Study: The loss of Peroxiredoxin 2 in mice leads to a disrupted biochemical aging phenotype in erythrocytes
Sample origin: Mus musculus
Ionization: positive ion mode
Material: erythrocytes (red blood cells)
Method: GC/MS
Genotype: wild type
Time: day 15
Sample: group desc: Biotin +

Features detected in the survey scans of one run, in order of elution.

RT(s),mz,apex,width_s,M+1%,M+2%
883,225.2,9.1e4,2,-,-
883,401.1,8.9e4,2,-,-
883,316.2,8.4e4,2,-,-
883,438.3,8.2e4,1,-,-
883,290.0,8.0e4,2,-,-
883,346.3,7.9e4,2,-,-
883,363.5,7.8e4,3,-,-
883,362.8,7.4e4,2,-,-
883,309.9,6.8e4,2,-,-
884,342.1,2.6e5,3,-,-
884,253.7,2.1e5,2,-,-
884,288.3,1.6e5,2,-,-
884,323.5,1.5e5,2,-,-
884,455.3,1.5e5,2,-,-
884,295.2,1.0e5,2,-,-
884,428.6,9.9e4,3,-,-
884,337.9,7.7e4,2,-,-
884,238.1,7.3e4,3,-,-
884,296.9,7.3e4,2,-,-
884,454.4,7.1e4,1,-,-
884,237.6,7.0e4,2,-,-
884,319.2,6.8e4,2,-,-
884,321.6,6.2e4,3,-,-
884,337.2,6.2e4,2,-,-
884,224.5,6.1e4,2,-,-
885,503.2,6.6e4,2,-,-
885,268.1,8.4e4,1,-,-
886,122.0,6.7e4,1,-,-
886,329.0,2.3e5,1,-,-
886,54.7,9.8e4,2,-,-
886,246.7,8.3e4,1,-,-
886,250.8,8.3e4,3,-,-
886,203.4,1.2e5,1,-,-
886,295.0,1.0e5,1,-,-
887,132.3,1.0e5,1,-,-
887,401.1,8.9e4,2,-,-
887,324.3,6.2e4,4,-,-
887,87.3,6.0e4,2,-,-
887,119.4,6.5e4,2,-,-
888,280.4,1.2e5,3,-,-
888,124.9,6.7e4,1,-,-
888,313.1,8.9e4,3,-,-
888,253.0,6.3e4,1,-,-
888,220.4,6.5e4,1,-,-
888,114.9,6.5e4,2,-,-
888,248.8,6.1e4,2,-,-
889,146.1,1.3e5,2,-,-
889,134.2,8.9e4,1,-,-
889,177.2,7.1e4,1,-,-
889,102.9,6.9e4,4,-,-
889,194.9,6.2e4,1,-,-
889,415.0,1.1e5,1,-,-
889,279.6,6.9e4,3,-,-
889,161.2,6.5e4,2,-,-
889,338.8,6.9e4,1,-,-
890,328.0,9.0e4,3,-,-
890,339.8,6.8e4,4,-,-
890,219.1,6.2e4,2,-,-
890,265.8,6.8e4,4,-,-
890,165.2,6.1e4,2,-,-
891,190.7,2.2e5,2,-,-
891,77.2,7.4e4,2,-,-
891,191.4,1.6e5,2,-,-
891,355.1,1.6e5,4,-,-
892,146.3,1.5e5,3,-,-
892,205.9,2.5e5,2,-,-
893,71.9,8.0e4,2,-,-
893,194.1,7.8e4,2,-,-
893,415.2,1.1e5,8,-,-
893,313.2,6.3e4,2,-,-
893,356.3,1.0e5,1,-,-
893,284.2,7.0e4,2,-,-
894,132.6,1.2e5,2,-,-
894,80.9,6.8e4,2,-,-
894,204.2,8.0e4,2,-,-
894,195.2,7.8e4,3,-,-
894,251.2,8.0e4,2,-,-
894,55.3,6.8e4,2,-,-
894,324.4,1.1e5,1,-,-
894,428.6,6.3e4,3,-,-
895,249.1,1.1e5,2,-,-
895,190.1,7.3e4,2,-,-
895,145.2,6.2e4,6,-,-
895,429.1,1.6e5,8,-,-
895,128.8,8.8e4,3,-,-
896,267.1,2.4e5,2,-,-
896,266.1,7.5e4,1,-,-
896,356.1,7.0e4,3,-,-
896,121.0,6.7e4,1,-,-
896,280.5,2.1e5,2,-,-
896,205.2,1.7e5,10,-,-
897,431.1,7.4e4,3,42,29
897,429.0,1.5e5,3,-,-
897,149.1,1.4e5,1,-,-
897,219.2,7.5e4,2,-,-
897,132.3,1.2e5,2,-,-
897,248.7,6.1e4,3,-,-
897,190.2,1.0e5,1,-,-
897,329.1,7.5e4,1,-,-
897,295.2,7.3e4,5,-,-
897,194.0,6.0e4,2,-,-
898,204.8,1.4e5,4,-,-
898,326.1,8.1e4,6,-,-
898,299.1,8.1e4,3,-,-
898,269.2,6.6e4,2,-,-
898,401.1,6.2e4,1,-,-
898,206.0,2.8e5,3,-,-
898,328.2,7.4e4,1,-,-
898,81.2,6.9e4,1,-,-
898,210.1,8.0e4,4,-,-
898,223.1,6.2e4,2,-,-
899,71.8,6.5e4,2,-,-
899,339.0,6.2e4,1,-,-
899,204.0,6.6e4,3,-,-
899,96.9,7.9e4,4,-,-
899,134.1,7.5e4,3,-,-
900,343.2,1.9e5,2,30,-
900,121.1,1.5e5,2,-,-
900,135.1,1.4e5,2,-,-
900,414.9,9.2e4,2,-,-
900,204.4,8.0e4,4,-,-
900,203.1,7.9e4,2,-,-
900,69.1,7.8e4,4,-,-
900,67.2,7.7e4,1,-,-
900,106.1,7.6e4,1,-,-
900,107.1,6.9e4,1,-,-
900,128.3,6.7e4,2,-,-
900,129.1,2.6e5,1,-,-
900,72.2,1.5e5,3,-,-
900,95.2,1.3e5,2,-,-
900,131.1,9.8e4,5,-,-
900,382.3,9.3e4,1,-,-
900,81.0,8.0e4,4,-,-
900,130.1,7.6e4,1,-,-
900,90.9,7.6e4,1,-,-
900,161.2,7.4e4,4,-,-
900,71.0,7.2e4,4,-,-
900,222.1,6.5e4,2,-,-
900,120.1,6.3e4,2,-,-
900,430.6,6.3e4,1,-,-
900,329.0,6.1e4,1,-,-
900,145.1,9.2e4,2,-,-
900,119.3,7.9e4,3,-,-
900,97.2,7.6e4,4,-,-
900,57.2,8.7e4,3,-,-
900,105.1,7.8e4,2,-,-
901,118.5,6.3e4,3,-,-
901,251.0,7.2e4,2,-,-
902,339.2,9.1e4,2,-,-
902,355.2,1.7e5,3,-,-
902,356.1,6.9e4,1,-,-
902,89.1,6.9e4,2,-,-
902,265.1,1.6e5,1,-,-
903,431.2,7.4e4,1,-,-
903,102.9,7.4e4,1,-,-
903,133.8,7.6e4,4,-,-
903,163.0,7.2e4,4,-,-
904,205.5,1.9e5,2,-,-
904,325.8,7.7e4,3,-,-
904,118.8,1.1e5,1,-,-
904,131.8,8.2e4,3,-,-
904,94.8,6.2e4,2,-,-
904,249.1,1.1e5,4,-,-
904,265.0,1.1e5,3,-,-
905,204.6,8.7e4,3,-,-
905,197.2,6.7e4,1,-,-
905,222.1,6.1e4,2,-,-
905,282.1,2.9e5,18,-,-
905,205.9,2.3e5,3,-,-
905,251.1,8.0e4,2,-,-
905,190.2,8.0e4,2,-,-
906,428.8,1.1e5,3,-,-
906,179.1,6.2e4,3,-,-
906,125.2,7.7e4,3,-,-
906,146.1,9.3e4,6,-,-
907,149.1,1.3e5,5,-,-
907,87.1,6.8e4,2,-,-
907,96.9,6.6e4,8,-,-
907,77.5,6.4e4,1,-,-
907,354.6,9.8e4,1,-,-
907,131.1,7.5e4,3,-,-
908,340.3,1.2e5,2,-,-
908,327.7,7.8e4,3,-,-
908,415.1,8.2e4,3,-,-
908,205.4,1.2e5,2,-,-
908,118.8,8.3e4,2,-,-
908,295.2,6.7e4,3,-,-
908,284.2,6.0e4,2,-,-
909,129.2,6.6e4,4,-,-
909,268.1,6.6e4,1,-,-
909,326.2,1.1e5,1,-,-
909,59.1,9.1e4,3,-,-
909,103.0,7.4e4,3,-,-
909,339.1,6.6e4,1,-,-
909,340.6,2.1e5,1,-,-
909,119.1,9.1e4,6,-,-
909,135.1,9.0e4,1,-,-
909,356.2,9.0e4,2,-,-
910,280.5,2.5e5,2,-,-
910,145.1,6.6e4,1,-,-
910,57.1,8.2e4,1,-,-
910,72.4,2.1e5,2,-,-
910,253.0,8.6e4,1,-,-
910,267.9,7.5e4,2,-,-
910,329.1,7.1e4,3,-,-
911,280.2,1.3e5,2,-,-
911,195.2,6.9e4,2,-,-
911,133.8,6.7e4,2,-,-
911,205.1,1.0e5,2,-,-
911,77.0,1.0e5,2,-,-
911,131.1,1.0e5,5,-,-
911,204.3,8.7e4,3,-,-
911,401.1,7.5e4,6,-,-
912,145.6,1.1e5,2,-,-
912,356.0,8.9e4,2,-,-
912,430.1,8.5e4,9,-,-
912,279.7,7.8e4,8,-,-
912,210.3,7.0e4,3,-,-
912,344.0,6.9e4,6,-,-
912,193.1,2.7e5,5,-,-
912,355.1,1.9e5,5,-,-
912,95.1,1.2e5,2,-,-
912,132.1,7.1e4,2,-,-
912,205.5,1.6e5,2,-,-
912,203.6,6.7e4,5,-,-
912,146.3,1.1e5,3,-,-
912,266.3,8.0e4,4,-,-
913,145.3,9.0e4,2,-,-
913,134.9,9.6e4,2,-,-
913,194.1,9.3e4,1,-,-
913,148.0,8.7e4,3,-,-
913,118.8,7.5e4,2,-,-
913,313.1,7.5e4,1,14,-
913,266.0,6.0e4,1,-,-
914,91.1,6.7e4,1,-,-
914,128.9,6.4e4,2,-,-
914,280.4,2.5e5,1,-,-
914,54.9,9.9e4,2,-,-
914,129.2,7.9e4,2,-,-
914,328.1,6.6e4,2,-,-
915,205.1,1.1e5,3,-,-
915,132.1,7.2e4,2,-,-
915,339.9,6.1e4,5,-,-
915,323.0,6.0e4,2,-,-
915,177.1,9.3e4,7,-,-
915,135.2,8.4e4,2,-,-
915,399.2,7.4e4,2,41,-
915,204.4,8.3e4,2,-,-
915,87.1,7.5e4,2,-,-
916,265.9,7.1e4,1,-,-
916,324.3,6.5e4,3,-,-
916,93.1,6.0e4,3,-,-
916,265.0,1.4e5,6,-,-
916,325.3,9.6e4,1,-,-
916,190.1,9.0e4,5,-,-
916,268.1,6.2e4,5,-,-
917,415.1,1.2e5,5,-,-
917,132.4,1.1e5,1,-,-
918,205.5,2.0e5,3,-,-
918,145.2,7.9e4,2,-,-
918,163.0,7.2e4,1,-,-
918,339.6,7.5e4,1,-,-
919,266.1,8.5e4,1,-,-
919,299.1,7.5e4,1,-,-
919,95.3,7.3e4,2,-,-
919,119.1,1.0e5,4,-,-
919,117.0,8.2e4,3,-,-
919,266.5,7.9e4,3,-,-
920,251.2,7.6e4,1,-,-
920,103.0,7.3e4,2,-,-
920,192.7,6.5e4,2,-,-
920,190.6,1.6e5,2,-,-
920,279.8,7.1e4,2,-,-
920,401.1,6.9e4,2,-,-
920,428.9,1.2e5,1,-,-
920,415.3,7.5e4,1,-,-
921,72.2,1.9e5,2,-,-
921,269.1,8.5e4,2,-,-
921,55.0,6.3e4,3,-,-
921,357.2,6.2e4,2,-,-
921,79.2,6.9e4,2,-,-
921,415.0,1.1e5,4,-,-
921,135.1,1.0e5,2,-,-
921,204.2,6.8e4,2,-,-
922,96.9,9.0e4,2,-,-
922,57.0,7.2e4,2,-,-
922,203.1,6.8e4,4,-,-
922,399.1,8.2e4,3,-,-
922,222.1,7.2e4,1,-,-
922,295.1,7.2e4,2,-,-
922,248.9,6.1e4,5,-,-
923,253.1,7.6e4,1,-,-
923,204.7,7.5e4,2,-,-
923,146.2,8.3e4,3,-,-
923,431.3,6.4e4,2,-,-
923,429.1,1.8e5,7,-,-
923,280.2,1.7e5,1,-,-
924,192.2,1.3e5,5,-,-
924,210.1,1.1e5,3,-,-
924,59.2,7.8e4,8,-,-
924,268.2,6.4e4,2,-,-
924,284.1,6.2e4,2,-,-
924,177.1,1.2e5,1,-,-
924,103.0,7.3e4,3,-,-
924,219.0,6.0e4,1,-,-
925,146.6,2.1e5,2,-,-
925,354.9,1.4e5,3,-,-
925,97.0,8.5e4,1,-,-
925,132.3,1.2e5,2,-,-
925,430.1,7.9e4,3,-,-
925,415.1,6.9e4,7,-,-
926,205.2,1.5e5,8,-,-
926,118.9,9.4e4,2,-,-
926,72.4,2.2e5,4,-,-
926,131.2,9.0e4,4,-,-
926,177.1,8.2e4,2,-,-
926,77.1,8.2e4,1,-,-
926,251.1,7.4e4,2,-,-
927,415.3,8.4e4,2,-,-
927,249.1,1.1e5,2,-,-
927,269.2,7.0e4,1,-,-
927,192.1,1.4e5,3,-,-
927,340.1,8.8e4,3,-,-
928,326.8,1.4e5,3,-,-
928,132.4,9.1e4,1,-,-
928,190.4,1.1e5,4,-,-
928,268.0,7.7e4,7,-,-
928,96.7,7.3e4,5,-,-
928,189.1,7.1e4,2,-,-
928,176.9,7.2e4,1,-,-
928,116.9,6.7e4,2,-,-
928,130.8,6.5e4,2,-,-
928,95.3,8.4e4,1,-,-
928,115.0,6.5e4,3,-,-
929,220.4,6.4e4,4,-,-
929,206.3,2.9e5,2,-,-
929,146.7,2.6e5,1,-,-
929,264.8,9.8e4,1,-,-
929,149.1,9.5e4,3,-,-
929,415.3,9.8e4,2,-,-
930,429.2,2.3e5,2,-,-
930,72.2,1.7e5,1,-,-
930,355.1,1.4e5,6,-,-
930,222.2,9.7e4,2,-,-
930,279.2,7.0e4,2,-,-
930,119.0,1.1e5,8,-,-
930,431.3,7.6e4,1,42,-
930,219.2,6.4e4,1,-,-
930,249.0,8.5e4,2,-,-
930,293.1,6.3e4,1,-,-
931,96.0,2.6e5,3,-,-
931,325.8,8.0e4,2,-,-
931,266.0,6.1e4,5,-,-
931,343.0,1.6e5,3,-,-
931,71.8,8.3e4,2,-,-
931,179.2,7.0e4,1,-,-
931,203.8,7.1e4,3,-,-
931,267.3,1.5e5,3,-,-
931,204.3,8.0e4,5,-,-
931,339.6,7.1e4,2,-,-
932,430.1,8.3e4,3,-,-
932,203.3,7.4e4,3,-,-
932,279.6,6.9e4,2,-,-
932,265.1,1.4e5,9,-,-
932,356.9,8.5e4,1,-,-
932,279.0,7.4e4,2,-,-
932,431.1,6.5e4,2,-,-
933,145.2,8.4e4,4,-,-
933,415.3,7.8e4,3,-,-
933,69.1,6.5e4,2,-,-
933,204.8,8.5e4,2,-,-
933,59.1,7.4e4,6,-,-
933,415.0,1.2e5,3,-,-
933,57.1,9.4e4,1,-,-
933,72.0,1.3e5,2,-,-
933,192.1,1.3e5,9,-,-
933,210.2,9.3e4,4,-,-
934,161.0,6.4e4,1,-,-
934,95.5,1.5e5,2,-,-
934,326.0,1.0e5,3,-,-
934,299.3,6.3e4,1,-,-
935,205.1,1.3e5,3,-,-
935,162.9,9.2e4,3,-,-
935,268.2,7.6e4,1,-,-
935,146.1,8.2e4,2,-,-
935,131.1,7.4e4,5,-,-
935,205.9,1.9e5,6,-,-
935,266.2,6.6e4,4,-,-
936,248.8,1.2e5,1,-,-
936,131.2,9.9e4,2,-,-
936,203.4,6.2e4,4,-,-
937,132.1,6.2e4,3,-,-
937,97.0,1.0e5,2,-,-
938,72.5,3.0e5,2,-,-
938,81.1,6.2e4,1,-,-
938,279.8,1.2e5,2,-,-
938,77.8,7.7e4,1,-,-
938,76.9,7.5e4,3,-,-
938,299.3,7.2e4,1,-,-
938,324.7,6.3e4,1,-,-
